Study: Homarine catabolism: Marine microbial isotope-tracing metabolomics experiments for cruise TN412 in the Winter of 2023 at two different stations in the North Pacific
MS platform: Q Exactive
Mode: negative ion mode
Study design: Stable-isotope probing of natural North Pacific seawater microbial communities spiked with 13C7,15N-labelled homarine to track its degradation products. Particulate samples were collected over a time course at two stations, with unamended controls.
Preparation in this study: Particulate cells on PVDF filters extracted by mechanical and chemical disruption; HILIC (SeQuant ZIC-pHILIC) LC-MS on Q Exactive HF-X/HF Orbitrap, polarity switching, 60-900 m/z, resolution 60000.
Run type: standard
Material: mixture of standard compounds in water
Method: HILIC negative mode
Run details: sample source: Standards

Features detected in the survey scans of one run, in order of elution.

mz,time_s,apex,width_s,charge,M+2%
220.945,682,4.5e4,8,-,-
145.051,682,3.8e4,8,-,-
82.029,682,3.4e4,7,-,-
258.944,683,4.2e4,4,-,-
339.904,683,3.3e4,6,-,-
173.977,684,2.7e4,15,-,-
61.017,685,1.1e5,12,-,-
137.940,685,3.7e4,14,-,-
61.004,687,6.0e4,11,-,-
180.958,687,4.2e4,18,-,-
221.445,687,3.0e4,8,-,-
115.039,688,1.2e5,18,-,-
98.966,688,3.1e4,6,-,-
61.001,690,1.5e5,4,-,-
228.070,690,4.9e4,25,-,-
82.960,690,4.8e4,70,-,-
72.008,690,3.3e4,17,-,-
112.984,690,2.9e4,10,-,-
194.042,692,7.0e4,14,-,-
65.013,692,6.9e4,27,-,-
226.908,692,3.5e4,20,-,-
136.051,693,3.8e4,6,-,-
172.006,693,2.7e4,8,-,-
146.024,693,4.4e4,56,-,-
170.042,694,9.0e4,11,-,-
228.033,694,6.2e4,12,-,-
212.132,694,4.4e4,126,-,-
100.039,694,2.8e4,14,-,-
123.961,694,2.7e4,30,-,-
109.040,696,1.3e5,8,-,-
107.035,696,1.2e5,10,-,-
168.015,696,4.9e4,5,-,-
92.024,696,4.8e4,16,-,-
82.029,696,3.8e4,5,-,-
256.096,697,1.3e5,11,-,-
197.022,697,1.3e5,11,-,-
237.002,697,6.7e4,11,-,-
123.901,697,5.2e4,33,-,-
129.055,697,4.8e4,29,-,-
155.065,697,4.6e4,16,-,-
